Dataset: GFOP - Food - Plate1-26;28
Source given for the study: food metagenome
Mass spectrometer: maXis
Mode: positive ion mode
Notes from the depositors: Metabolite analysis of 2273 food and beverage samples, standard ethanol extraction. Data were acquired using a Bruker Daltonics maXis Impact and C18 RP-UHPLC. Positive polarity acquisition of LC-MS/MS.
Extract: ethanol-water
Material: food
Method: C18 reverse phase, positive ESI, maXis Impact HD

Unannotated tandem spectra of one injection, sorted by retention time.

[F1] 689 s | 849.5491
283.261: 14
847.569: 10
849.552: 100

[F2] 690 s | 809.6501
639.497: 8
640.498: 5
641.498: 1
805.531: 3
806.030: 12
806.531: 16
807.038: 4
807.537: 2
807.583: 2
809.648: 100

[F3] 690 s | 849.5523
283.262: 12
284.266: 3
847.576: 15
849.555: 100

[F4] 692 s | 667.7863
311.290: 17
312.300: 4
667.790: 100

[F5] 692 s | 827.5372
283.262: 14
284.265: 6
823.562: 3
824.213: 5
825.565: 8
827.541: 100

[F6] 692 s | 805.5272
184.072: 5
283.264: 23
284.264: 5
311.294: 10
621.471: 5
639.495: 17
640.503: 11
802.526: 5
802.887: 18
803.215: 43
803.555: 35
803.886: 16
805.529: 100

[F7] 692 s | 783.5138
184.072: 53
283.264: 10
613.482: 5
781.537: 6
783.517: 100

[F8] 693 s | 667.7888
311.290: 8
312.299: 2
447.291: 3
563.376: 2
665.575: 2
667.789: 100

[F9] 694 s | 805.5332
184.073: 6
283.262: 9
311.298: 7
639.496: 10
640.505: 4
802.883: 28
803.220: 54
803.554: 39
803.883: 14
805.531: 100

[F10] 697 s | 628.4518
311.290: 4
628.453: 100

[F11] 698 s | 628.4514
311.297: 2
574.101: 2
628.451: 100

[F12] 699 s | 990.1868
987.657: 3
988.144: 3
990.186: 100

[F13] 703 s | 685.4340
685.436: 100
685.583: 3

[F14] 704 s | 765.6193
101.070: 28
762.268: 3
763.008: 3
763.508: 3
765.623: 100

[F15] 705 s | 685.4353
685.435: 100

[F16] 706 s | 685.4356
685.436: 100

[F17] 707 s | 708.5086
439.203: 10
495.266: 82
496.269: 30
497.269: 6
551.330: 100
552.332: 43
553.335: 9
607.391: 96
608.393: 46
609.392: 8
663.455: 57
664.456: 23
665.457: 7
687.477: 4

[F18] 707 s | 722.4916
495.266: 12
551.327: 14
552.332: 5
607.390: 14
608.394: 6
663.453: 10
664.454: 4
685.436: 100
686.440: 25

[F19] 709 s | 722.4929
495.267: 11
496.267: 5
551.328: 12
552.331: 5
607.389: 15
608.392: 5
663.453: 10
685.435: 100
686.440: 21

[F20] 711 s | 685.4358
389.251: 2
685.436: 100

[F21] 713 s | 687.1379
685.435: 73
687.136: 100

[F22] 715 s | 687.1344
615.500: 3
616.495: 2
685.436: 49
687.135: 100

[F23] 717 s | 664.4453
379.282: 10
495.262: 15
551.329: 21
608.405: 10
661.538: 16
664.445: 100

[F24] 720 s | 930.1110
133.084: 2
283.264: 4
311.294: 4
930.113: 100

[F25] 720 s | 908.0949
283.269: 5
311.292: 3
906.276: 4
908.097: 100

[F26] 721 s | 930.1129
283.266: 4
311.298: 2
927.626: 2
928.122: 2
930.110: 100

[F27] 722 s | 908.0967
283.262: 7
284.261: 2
311.296: 4
908.096: 100

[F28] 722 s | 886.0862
283.265: 3
284.265: 2
311.290: 4
495.447: 2
883.597: 2
883.698: 2
886.084: 100

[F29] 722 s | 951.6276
283.262: 3
864.081: 3
864.582: 3
908.092: 3
951.622: 100

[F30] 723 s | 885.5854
283.263: 4
311.292: 3
885.582: 100
